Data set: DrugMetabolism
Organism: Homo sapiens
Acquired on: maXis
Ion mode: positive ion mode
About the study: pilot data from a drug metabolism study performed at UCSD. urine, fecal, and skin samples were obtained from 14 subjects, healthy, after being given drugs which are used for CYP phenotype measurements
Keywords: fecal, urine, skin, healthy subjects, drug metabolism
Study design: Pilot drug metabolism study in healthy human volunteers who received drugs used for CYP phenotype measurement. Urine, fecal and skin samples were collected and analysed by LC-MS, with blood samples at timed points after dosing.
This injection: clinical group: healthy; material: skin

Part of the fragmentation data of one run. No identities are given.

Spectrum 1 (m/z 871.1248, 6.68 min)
99.079;0.26
117.088;0.36
158.120;0.18
175.133;0.32
185.106;0.24
186.123;0.32
215.149;0.30
217.178;0.19
233.172;0.43
244.166;0.20
302.197;0.21
371.237;0.19
383.263;0.18
387.240;0.29
389.236;0.19
390.258;0.25
445.279;0.37
447.289;0.28
451.413;0.18
503.323;0.21
505.355;0.24
512.293;0.18
561.354;0.25
563.371;0.25
621.411;0.54
679.463;0.71
680.459;0.61
737.491;0.37
795.571;0.24
796.548;0.29
851.569;0.21
867.595;0.18
868.662;0.32
871.115;1.00

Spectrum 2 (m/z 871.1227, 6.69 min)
87.037;0.10
117.087;0.16
157.117;0.08
175.134;0.08
186.121;0.16
215.146;0.07
233.172;0.20
244.164;0.16
273.182;0.24
331.226;0.19
337.101;0.11
387.245;0.07
389.246;0.12
390.256;0.07
418.285;0.06
445.291;0.07
447.293;0.21
503.311;0.08
505.335;0.10
563.377;0.09
621.421;0.17
677.444;0.08
679.455;0.13
680.477;0.08
737.503;0.14
795.532;0.12
862.606;0.07
863.124;0.12
863.625;0.09
868.642;0.08
869.179;0.08
871.124;1.00

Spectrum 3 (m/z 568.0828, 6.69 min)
83.079;0.06
87.040;0.28
87.072;0.06
99.076;0.11
101.093;0.12
108.083;0.45
117.086;0.50
118.087;0.08
137.103;0.24
138.107;0.10
157.116;0.07
165.796;0.06
166.127;0.31
173.112;0.11
175.130;0.45
183.057;0.05
195.144;0.08
228.046;0.08
231.156;0.06
233.180;0.18
244.162;0.06
259.257;0.07
281.292;0.07
282.277;0.08
299.305;0.10
309.328;0.07
331.250;0.06
351.072;0.06
373.043;0.05
374.009;0.06
483.342;0.06
485.383;1.00
486.387;0.21
521.382;0.08
551.462;0.06
565.574;0.06

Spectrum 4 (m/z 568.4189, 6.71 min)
79.059;0.09
87.039;0.19
99.076;0.24
101.093;0.05
108.082;0.69
115.072;0.17
117.087;1.00
118.090;0.09
135.094;0.04
137.104;0.29
157.119;0.15
166.126;0.23
173.112;0.06
175.130;0.61
176.136;0.16
195.147;0.13
204.148;0.06
233.173;0.19
234.175;0.06
291.213;0.11
292.211;0.05
309.234;0.08
349.255;0.10
350.263;0.05
367.265;0.12
411.364;0.07
425.311;0.07
483.349;0.06
485.382;0.76
486.386;0.32
487.384;0.10
541.387;0.05
542.401;0.05
565.452;0.05
565.574;0.07
566.433;0.05

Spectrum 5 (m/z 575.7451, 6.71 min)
81.026;0.32
99.075;0.32
101.091;0.36
108.081;0.86
117.086;1.00
137.103;0.82
157.102;0.23
157.124;0.40
159.138;0.37
166.127;0.27
175.130;0.47
177.121;0.32
186.119;0.66
195.146;0.35
200.129;0.19
215.144;0.22
215.196;0.18
232.111;0.20
233.171;0.46
235.158;0.26
244.157;0.19
259.144;0.20
261.102;0.20
264.186;0.18
273.184;0.52
291.209;0.21
320.255;0.24
337.101;0.39
338.111;0.25
373.249;0.20
389.258;0.49
447.297;0.56
505.332;0.23
506.340;0.35
541.395;0.20
563.371;0.31

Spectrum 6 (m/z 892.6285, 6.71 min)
99.075;0.29
115.071;0.19
117.087;0.51
157.114;0.24
159.134;0.26
173.114;0.21
175.131;0.35
186.122;1.00
214.141;0.19
215.145;0.79
233.176;0.42
244.163;0.54
273.194;0.31
291.226;0.19
302.207;0.64
302.709;0.18
331.226;0.32
331.733;0.17
360.252;0.27
389.266;0.39
418.791;0.18
445.274;0.17
447.288;0.19
505.329;0.34
505.361;0.21
563.374;0.32
564.388;0.27
621.417;0.28
679.456;0.29
737.500;0.16
796.549;0.22
863.115;0.20
863.604;0.16
889.664;0.94
890.664;0.38
891.063;0.18

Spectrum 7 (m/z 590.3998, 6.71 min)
99.075;0.07
115.071;0.03
139.071;0.03
166.127;0.06
169.097;0.03
175.052;0.03
175.130;0.09
193.772;0.05
194.775;0.04
195.144;0.05
204.978;0.03
213.785;0.06
233.174;0.04
234.106;0.04
247.837;0.05
261.119;0.04
263.130;0.04
291.148;0.05
291.193;0.04
310.305;0.05
356.875;0.04
358.197;0.04
389.276;0.04
474.300;0.03
505.338;0.04
540.267;0.04
563.379;0.04
587.314;0.06
588.320;0.06
588.439;0.06
590.398;1.00

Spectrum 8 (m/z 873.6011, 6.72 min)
101.092;0.01
117.087;0.01
157.119;0.01
175.132;0.01
186.121;0.01
206.138;0.01
215.145;0.01
233.173;0.01
244.165;0.01
264.184;0.01
273.181;0.01
302.214;0.01
360.756;0.01
389.252;0.01
447.299;0.02
505.344;0.01
506.334;0.01
563.373;0.01
621.415;0.01
622.415;0.01
679.463;0.02
737.495;0.01
738.499;0.01
795.545;0.01
853.598;0.01
862.610;0.01
863.615;0.01
870.603;0.01
871.123;0.09
871.626;0.11
871.987;0.01
873.602;1.00

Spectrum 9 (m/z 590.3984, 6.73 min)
81.032;0.04
99.075;0.08
116.075;0.04
117.086;0.05
159.132;0.04
174.071;0.05
175.070;0.05
175.087;0.08
175.131;0.17
186.124;0.05
193.769;0.05
195.102;0.04
204.155;0.04
213.784;0.05
215.140;0.08
232.111;0.10
233.171;0.05
249.066;0.03
291.166;0.08
307.110;0.06
321.183;0.03
349.271;0.03
380.243;0.06
409.264;0.05
416.241;0.04
423.184;0.04
445.269;0.04
545.953;0.04
551.422;0.05
587.243;0.04
587.315;0.16
588.328;0.06
590.399;1.00

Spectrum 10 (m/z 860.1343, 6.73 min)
99.077;0.32
101.091;0.49
115.073;0.34
117.087;0.65
157.102;0.45
157.118;0.37
159.136;0.24
175.131;0.75
186.123;1.00
206.138;0.31
215.144;0.76
233.174;0.54
244.165;1.00
273.186;0.92
291.214;0.19
302.207;0.67
302.713;0.27
331.228;0.50
331.731;0.24
360.245;0.27
389.258;0.52
447.296;0.68
448.296;0.24
505.336;0.67
506.340;0.19
563.383;0.47
564.386;0.18
619.399;0.23
621.417;0.54
679.459;0.49
680.464;0.22
737.500;0.49
738.512;0.22
795.541;0.43
853.585;0.29
858.580;0.70

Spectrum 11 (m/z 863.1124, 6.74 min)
81.026;0.18
87.039;0.20
99.076;0.32
101.091;0.29
115.072;0.23
117.087;0.82
157.118;0.33
175.132;0.56
186.122;0.58
206.138;0.19
215.144;0.74
233.174;0.45
235.159;0.25
244.165;1.00
264.181;0.15
273.187;0.98
302.208;0.74
302.710;0.23
331.230;0.45
331.731;0.16
360.249;0.29
389.261;0.36
418.290;0.24
447.295;0.48
505.333;0.44
563.379;0.36
564.378;0.17
621.418;0.44
622.423;0.25
679.463;0.40
680.464;0.22
737.501;0.42
738.506;0.16
795.549;0.24
853.588;0.30
859.087;0.24

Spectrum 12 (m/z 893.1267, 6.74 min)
101.090;0.28
117.088;0.47
157.102;0.26
157.120;0.25
175.130;0.49
176.135;0.26
186.121;0.65
206.140;0.31
215.141;0.44
233.178;0.25
244.168;0.51
255.155;0.21
270.708;0.23
273.185;0.55
299.732;0.18
302.207;1.00
302.708;0.21
309.228;0.19
331.229;0.70
331.740;0.23
357.773;0.20
389.256;0.32
447.295;0.31
505.338;0.60
563.373;0.50
621.422;0.34
622.419;0.20
679.461;0.29
737.491;0.19
737.531;0.17
738.506;0.30
793.530;0.18
795.538;0.30
863.104;0.35
889.655;0.41
890.656;0.34

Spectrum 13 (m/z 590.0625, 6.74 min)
113.095;0.04
117.087;0.07
133.082;0.05
155.061;0.05
176.135;0.06
193.774;0.05
195.122;0.04
203.092;0.15
205.082;0.05
213.114;0.04
233.123;0.06
246.138;0.04
290.156;0.07
291.211;0.04
319.181;0.07
320.173;0.05
320.674;0.06
329.176;0.05
357.199;0.05
365.137;0.04
386.729;0.06
387.720;0.04
426.288;0.05
444.275;0.05
481.234;0.06
502.314;0.04
505.344;0.07
525.852;0.04
587.317;0.08
590.065;1.00

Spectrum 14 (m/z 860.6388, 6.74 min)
81.026;0.25
99.076;0.30
101.090;0.22
115.070;0.22
117.087;0.71
157.100;0.46
157.120;0.30
159.137;0.14
175.131;0.58
176.134;0.14
186.123;0.73
206.138;0.17
215.143;0.69
233.175;0.28
244.165;0.90
273.187;1.00
291.216;0.16
302.207;0.65
331.225;0.50
360.249;0.24
389.252;0.41
389.771;0.14
447.296;0.52
505.336;0.58
561.362;0.14
563.380;0.52
621.418;0.58
622.423;0.19
677.443;0.15
679.458;0.58
737.502;0.44
738.513;0.19
795.544;0.30
853.585;0.22
858.582;0.37
859.078;0.32

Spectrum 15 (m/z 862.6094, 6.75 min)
99.076;0.31
101.091;0.25
115.071;0.23
117.087;0.86
157.102;0.24
157.119;0.25
159.135;0.17
175.131;0.66
186.121;0.87
206.138;0.14
215.144;0.86
233.174;0.36
235.158;0.15
244.165;0.72
264.184;0.17
273.186;1.00
291.217;0.18
302.209;0.76
302.708;0.32
331.227;0.52
331.731;0.19
360.252;0.35
389.260;0.33
447.293;0.35
505.336;0.37
563.381;0.42
621.419;0.56
677.443;0.14
679.463;0.44
680.460;0.16
737.502;0.25
738.504;0.17
795.544;0.30
853.588;0.22
858.577;0.17
859.078;0.20

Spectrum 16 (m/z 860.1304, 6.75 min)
87.038;0.20
99.076;0.50
101.091;0.26
115.071;0.32
117.087;0.90
157.100;0.42
157.119;0.34
175.130;0.77
186.122;0.94
206.139;0.33
215.144;0.92
233.175;0.38
244.164;1.00
273.187;0.90
302.208;0.96
302.710;0.29
331.227;0.34
360.250;0.21
360.754;0.18
389.250;0.51
447.297;0.64
503.325;0.18
505.333;0.68
563.375;0.57
564.383;0.20
619.402;0.21
621.420;0.67
622.424;0.27
677.445;0.18
679.459;0.50
737.508;0.53
738.501;0.29
795.540;0.37
796.546;0.22
853.583;0.32
858.583;0.41

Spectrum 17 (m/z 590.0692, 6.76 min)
108.082;0.04
117.088;0.10
142.070;0.04
157.122;0.07
175.134;0.10
193.772;0.08
213.119;0.11
232.804;0.04
233.179;0.04
247.835;0.04
249.060;0.07
271.830;0.04
290.157;0.08
309.310;0.03
328.178;0.04
329.183;0.04
330.680;0.04
357.209;0.08
364.971;0.04
380.262;0.04
447.307;0.06
502.294;0.04
507.425;0.07
540.274;0.04
546.775;0.03
563.386;0.05
585.450;0.04
587.291;0.04
587.325;0.05
587.464;0.05
588.326;0.04
588.478;0.05
590.064;1.00

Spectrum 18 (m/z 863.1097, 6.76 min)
81.025;0.18
87.039;0.15
99.077;0.36
101.092;0.39
115.072;0.24
117.087;0.71
157.101;0.23
157.121;0.44
159.136;0.15
175.132;0.68
186.122;0.57
206.137;0.24
215.145;0.69
233.173;0.30
235.158;0.17
244.165;0.81
264.181;0.16
273.186;1.00
291.219;0.17
302.207;0.65
302.710;0.20
331.226;0.43
331.731;0.24
360.253;0.22
389.257;0.32
418.295;0.15
447.293;0.43
505.334;0.48
561.356;0.16
563.378;0.43
619.403;0.15
621.417;0.59
679.461;0.38
737.502;0.42
795.543;0.31
853.586;0.22

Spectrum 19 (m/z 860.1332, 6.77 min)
81.026;0.19
87.040;0.28
99.075;0.41
101.093;0.31
117.088;0.93
157.102;0.61
175.130;0.65
186.122;1.00
206.138;0.20
215.145;0.87
233.174;0.47
235.159;0.22
244.165;0.84
264.180;0.36
273.186;0.87
302.207;0.80
331.229;0.72
360.248;0.24
371.241;0.21
389.258;0.42
447.297;0.57
503.315;0.22
505.340;0.74
563.377;0.83
564.383;0.28
621.417;0.89
622.418;0.32
677.442;0.21
679.463;0.65
680.462;0.32
737.506;0.61
795.542;0.39
796.548;0.26
853.582;0.50
857.634;0.23
858.575;0.38

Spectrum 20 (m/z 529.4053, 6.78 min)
83.080;0.10
101.091;0.10
104.999;0.08
141.089;0.07
161.077;0.09
164.041;0.09
188.043;0.08
201.092;0.11
206.155;0.13
212.123;0.09
217.156;0.11
228.136;0.16
256.086;0.08
264.897;0.07
265.067;0.06
281.172;0.07
283.067;0.11
285.031;0.06
285.147;0.07
287.777;0.09
320.156;0.07
320.283;0.06
322.916;0.07
379.800;0.08
387.126;0.10
406.781;0.07
444.389;0.08
449.392;0.08
486.347;0.08
508.249;0.07
509.452;0.08
518.722;0.09
526.445;0.06
527.262;0.11
527.394;0.07
529.405;1.00

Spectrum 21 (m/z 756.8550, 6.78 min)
89.053;0.17
99.073;0.10
115.073;0.15
117.087;0.10
133.094;0.10
157.118;0.14
161.116;0.10
177.105;0.09
182.024;0.11
186.119;0.18
206.147;0.09
223.068;0.11
227.200;0.10
247.832;0.10
262.107;0.12
277.837;0.09
299.726;0.11
311.873;0.10
380.245;0.11
415.013;0.15
438.779;0.12
445.135;0.10
445.227;0.17
447.292;0.12
467.313;0.16
467.812;0.12
495.323;0.15
553.864;0.10
583.897;0.12
587.331;0.15
695.458;0.11
753.487;1.00
753.584;0.25
754.399;0.17
754.494;0.54
754.913;0.14

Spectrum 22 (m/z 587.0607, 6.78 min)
81.067;0.38
124.083;0.37
133.085;0.50
155.075;0.75
157.115;0.45
159.151;0.31
168.990;0.32
174.071;0.53
175.071;0.34
186.092;0.39
194.107;0.56
203.092;0.69
213.109;0.47
215.125;0.32
215.146;0.33
230.119;0.37
233.179;0.72
249.032;0.44
265.036;0.34
290.152;0.34
313.311;0.55
386.224;0.39
387.236;0.32
407.223;0.30
447.304;0.34
505.304;0.38
507.425;1.00
508.423;0.41
517.858;0.32
524.833;0.35
558.024;0.67
562.432;0.32
577.402;0.37
585.464;0.31

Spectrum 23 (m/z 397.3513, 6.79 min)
81.062;0.53
95.081;0.45
101.059;0.95
111.111;0.36
124.995;0.28
133.093;0.48
145.094;0.28
165.090;0.34
173.129;0.31
176.112;0.43
177.170;0.74
185.135;0.31
199.074;1.00
204.010;0.59
206.102;0.36
245.231;0.29
254.198;0.47
289.270;0.31
311.941;0.33
312.191;0.33
329.321;0.29
333.234;0.47
336.125;0.36
336.808;0.45
337.103;0.62
338.113;0.40
349.325;0.41
350.975;0.34
352.934;0.43
354.188;0.33
358.106;0.50
362.961;0.38
378.004;0.50
378.981;0.59
379.270;0.31
395.378;0.74

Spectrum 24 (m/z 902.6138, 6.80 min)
108.078;0.13
117.086;0.34
122.075;0.10
199.761;0.13
215.140;0.10
232.109;0.13
245.106;0.09
250.126;0.10
273.186;0.12
302.212;0.11
303.216;0.09
388.266;0.12
403.248;0.09
447.824;0.11
455.374;0.09
505.331;0.13
519.679;0.10
554.365;0.14
562.852;0.09
563.353;0.16
592.421;0.23
607.036;0.09
728.840;0.11
737.492;0.15
795.534;0.09
796.555;0.10
851.582;0.10
899.586;0.39
899.645;0.16
899.962;0.16
900.142;0.20
900.508;0.10
900.602;0.21
900.765;0.12
901.000;0.25
902.623;1.00

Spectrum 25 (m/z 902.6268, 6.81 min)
81.022;0.05
89.053;0.05
101.093;0.06
265.026;0.06
270.171;0.07
309.216;0.06
337.712;0.06
359.029;0.06
359.236;0.08
365.126;0.05
367.248;0.05
373.029;0.05
398.266;0.05
399.292;0.05
418.804;0.05
438.296;0.06
445.288;0.08
505.338;0.13
518.363;0.06
547.516;0.08
621.422;0.09
635.307;0.06
664.437;0.05
666.276;0.06
677.398;0.05
737.503;0.08
737.550;0.06
836.971;0.05
874.935;0.05
899.162;0.05
899.585;0.19
900.155;0.19
900.584;0.07
900.665;0.12
901.090;0.07
902.626;1.00

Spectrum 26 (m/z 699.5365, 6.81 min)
89.058;0.07
108.085;0.05
118.080;0.07
129.122;0.06
150.063;0.06
157.116;0.06
178.992;0.05
220.191;0.06
223.035;0.06
253.836;0.10
257.986;0.06
285.275;0.06
309.188;0.05
311.092;0.06
323.260;0.10
331.223;0.06
337.105;0.08
355.267;0.05
357.227;0.06
458.296;0.06
473.292;0.05
482.060;0.05
593.803;0.08
596.379;0.11
617.462;0.75
618.468;0.15
639.503;0.05
656.225;0.06
685.466;0.12
691.066;0.07
696.377;0.05
696.508;0.05
697.006;0.06
697.108;0.07
697.525;0.08
699.539;1.00

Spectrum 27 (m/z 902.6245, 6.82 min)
99.077;0.04
101.091;0.03
185.115;0.02
191.124;0.03
199.102;0.03
215.145;0.06
244.163;0.06
255.156;0.03
264.187;0.02
291.219;0.02
331.234;0.03
425.337;0.03
426.275;0.02
427.327;0.02
445.282;0.03
447.291;0.02
468.282;0.02
503.325;0.03
520.298;0.03
621.429;0.02
622.409;0.04
658.454;0.03
679.461;0.03
680.468;0.02
807.154;0.02
891.125;0.03
899.127;0.05
899.573;0.05
899.625;0.14
899.837;0.04
899.963;0.02
900.121;0.11
900.635;0.12
901.000;0.04
901.117;0.09
902.617;1.00

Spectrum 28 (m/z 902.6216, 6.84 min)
115.072;0.03
117.091;0.02
150.057;0.02
159.136;0.02
176.138;0.03
205.142;0.02
215.145;0.02
216.138;0.02
233.166;0.02
244.173;0.02
294.206;0.02
299.049;0.02
302.204;0.02
331.724;0.02
503.347;0.02
505.335;0.04
561.353;0.03
563.379;0.03
621.417;0.02
655.344;0.02
679.454;0.04
680.452;0.02
790.214;0.02
795.546;0.02
806.764;0.02
856.877;0.02
891.796;0.02
899.131;0.02
899.165;0.02
899.597;0.05
899.941;0.02
899.983;0.02
900.139;0.11
900.286;0.02
900.642;0.15
902.621;1.00

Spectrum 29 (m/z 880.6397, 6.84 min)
87.037;0.17
99.078;0.22
101.092;0.20
115.069;0.37
117.086;0.65
137.100;0.25
157.119;0.35
159.133;0.23
166.127;0.32
173.117;0.09
175.131;1.00
176.137;0.15
200.117;0.14
217.105;0.17
224.169;0.19
229.139;0.11
233.174;0.41
234.175;0.26
258.160;0.11
262.195;0.40
271.200;0.16
289.198;0.09
291.224;0.27
309.225;0.10
320.232;0.18
349.266;0.15
367.269;0.14
407.308;0.13
408.309;0.13
417.231;0.09
425.313;0.20
483.343;0.12
657.480;0.10
713.003;0.10
715.505;0.10
878.624;0.20

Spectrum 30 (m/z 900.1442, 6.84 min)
99.079;0.23
101.094;0.32
157.129;0.18
175.127;0.18
176.140;0.19
185.114;0.21
187.125;0.22
191.134;0.18
215.145;0.18
217.103;0.29
233.155;0.18
233.181;0.21
273.187;0.18
355.067;0.32
386.789;0.17
389.278;0.22
447.122;0.24
505.109;0.19
563.382;0.34
592.423;0.17
621.410;0.24
679.460;0.21
737.512;0.33
741.951;0.17
795.535;0.22
812.510;0.22
853.587;0.19
854.556;0.19
896.583;0.18
900.144;1.00

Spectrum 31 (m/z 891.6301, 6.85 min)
81.026;0.42
101.091;0.28
115.071;0.34
117.086;0.71
157.121;0.45
159.135;0.30
175.132;0.64
185.114;0.36
186.123;0.65
214.137;0.31
215.145;0.40
233.177;0.36
243.157;0.26
244.164;0.54
273.187;1.00
291.214;0.27
302.209;0.64
355.071;0.25
360.250;0.31
389.258;0.28
418.293;0.26
445.281;0.24
447.297;0.36
563.390;0.26
619.401;0.28
621.426;0.30
679.470;0.40
735.483;0.29
737.501;0.36
795.545;0.30
796.551;0.23
887.605;0.44
888.098;0.84
888.599;0.68
889.103;0.29
889.664;0.25

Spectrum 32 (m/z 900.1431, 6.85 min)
99.077;0.16
115.074;0.11
117.088;0.19
157.100;0.23
175.127;0.23
177.118;0.11
180.107;0.12
185.114;0.18
215.149;0.14
225.070;0.15
233.175;0.13
243.158;0.12
273.198;0.15
274.188;0.11
299.738;0.13
331.234;0.15
386.798;0.13
389.251;0.41
432.270;0.12
445.240;0.11
447.298;0.13
448.306;0.11
505.333;0.31
563.895;0.12
619.403;0.16
679.454;0.29
737.494;0.17
738.507;0.16
795.547;0.16
796.526;0.18
828.613;0.11
892.645;0.13
897.403;0.12
897.663;0.18
900.143;1.00

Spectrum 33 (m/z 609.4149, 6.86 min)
108.079;0.17
117.078;0.11
137.105;0.19
175.134;0.11
179.952;0.13
186.129;0.15
227.809;0.13
244.164;0.10
247.825;0.12
261.131;0.17
267.054;0.11
272.173;0.12
273.248;0.10
291.215;0.14
306.204;0.11
312.898;0.10
318.028;0.10
349.266;0.10
358.199;0.12
380.233;0.11
385.187;0.10
389.243;0.13
429.280;0.15
438.288;0.10
470.196;0.10
529.402;0.64
530.403;0.11
565.456;0.10
584.752;0.11
601.959;0.12
607.475;0.13
609.406;1.00

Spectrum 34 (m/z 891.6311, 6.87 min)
99.076;0.24
101.092;0.23
117.089;0.38
157.120;0.25
175.131;0.50
186.123;0.40
206.135;0.15
214.134;0.18
215.144;0.47
233.173;0.47
243.159;0.25
244.164;0.56
264.181;0.23
272.177;0.16
273.187;1.00
291.216;0.20
293.202;0.17
301.197;0.19
302.206;0.33
302.710;0.17
331.231;0.21
360.248;0.23
389.255;0.30
447.302;0.30
503.319;0.17
505.335;0.27
561.359;0.17
563.378;0.21
621.413;0.26
679.459;0.32
737.502;0.30
795.543;0.20
887.608;0.49
888.099;0.65
888.607;0.37
889.107;0.15

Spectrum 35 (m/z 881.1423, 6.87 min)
87.040;0.15
99.076;0.24
101.090;0.34
108.082;0.57
115.072;0.30
117.086;0.85
135.102;0.10
137.103;0.54
157.119;0.46
159.136;0.15
166.123;0.40
175.132;1.00
186.118;0.08
195.146;0.29
204.152;0.31
215.161;0.16
217.103;0.19
224.167;0.25
233.174;0.98
262.196;0.45
271.197;0.10
291.217;0.52
291.714;0.08
292.218;0.11
300.225;0.09
309.226;0.17
349.255;0.29
367.258;0.10
407.300;0.18
416.303;0.14
425.301;0.13
465.341;0.20
483.357;0.09
541.393;0.13
657.487;0.14
773.559;0.09

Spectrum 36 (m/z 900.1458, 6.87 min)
101.092;0.12
117.088;0.30
157.102;0.12
175.126;0.31
186.125;0.12
215.140;0.16
244.160;0.12
272.178;0.17
309.230;0.14
331.209;0.11
380.413;0.11
389.256;0.21
429.285;0.13
447.300;0.25
505.333;0.13
564.385;0.13
621.428;0.23
622.412;0.16
679.461;0.23
737.503;0.30
737.554;0.11
795.541;0.20
807.095;0.11
841.904;0.19
853.594;0.33
891.123;0.13
894.794;0.14
896.504;0.13
896.588;0.10
897.696;0.15
900.145;1.00

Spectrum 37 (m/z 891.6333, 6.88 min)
99.075;0.24
101.092;0.51
115.072;0.30
117.087;0.72
157.119;0.34
159.133;0.26
175.131;0.76
186.122;0.62
206.138;0.36
215.143;0.81
233.172;0.50
243.158;0.27
244.167;0.74
273.188;0.89
291.216;0.23
302.208;1.00
302.709;0.27
331.229;0.67
331.732;0.25
360.248;0.45
389.255;0.45
418.297;0.27
445.279;0.26
447.293;0.38
503.314;0.23
505.336;0.41
563.380;0.34
621.427;0.39
679.459;0.48
737.509;0.35
795.539;0.24
796.540;0.26
853.589;0.27
887.599;0.63
888.099;0.74
888.595;0.53

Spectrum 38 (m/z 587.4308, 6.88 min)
87.041;0.30
89.053;0.07
99.075;0.17
104.901;0.07
108.083;0.81
115.071;0.27
117.087;0.76
118.092;0.10
135.094;0.07
137.104;0.39
159.116;0.07
166.126;0.45
175.130;1.00
175.159;0.07
176.132;0.16
177.110;0.10
195.104;0.07
195.148;0.07
197.233;0.07
233.176;0.60
279.227;0.11
283.178;0.13
291.216;0.27
320.237;0.07
338.112;0.07
349.271;0.13
367.265;0.12
385.355;0.07
389.228;0.08
426.312;0.06
475.273;0.07
481.363;0.07
483.357;0.11
507.425;0.08
558.031;0.11
585.429;0.07

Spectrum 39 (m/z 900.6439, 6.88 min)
99.077;0.12
117.088;0.13
157.101;0.11
157.120;0.10
175.132;0.08
185.115;0.10
186.121;0.19
215.142;0.13
233.175;0.18
234.182;0.09
235.157;0.09
244.162;0.07
273.195;0.15
302.210;0.12
360.251;0.08
389.254;0.10
390.253;0.10
418.285;0.07
447.297;0.20
505.335;0.15
563.368;0.16
603.405;0.07
621.415;0.10
622.417;0.07
679.456;0.22
737.510;0.08
767.060;0.07
795.537;0.11
853.585;0.07
883.077;0.07
892.122;0.06
898.173;0.16
899.137;0.11
900.643;1.00

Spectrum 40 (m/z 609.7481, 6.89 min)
81.025;0.06
99.083;0.05
115.072;0.05
117.089;0.12
152.147;0.05
155.074;0.06
175.088;0.06
175.134;0.08
193.769;0.08
204.095;0.05
209.028;0.06
213.785;0.05
233.113;0.04
233.166;0.05
262.131;0.06
273.192;0.04
302.700;0.06
319.171;0.07
341.018;0.04
349.116;0.04
358.703;0.05
382.221;0.04
389.239;0.06
408.759;0.04
447.275;0.04
505.318;0.04
529.391;0.07
529.418;0.07
540.767;0.04
553.359;0.05
563.377;0.05
604.038;0.05
606.689;0.05
607.464;0.04
607.518;0.04
609.747;1.00
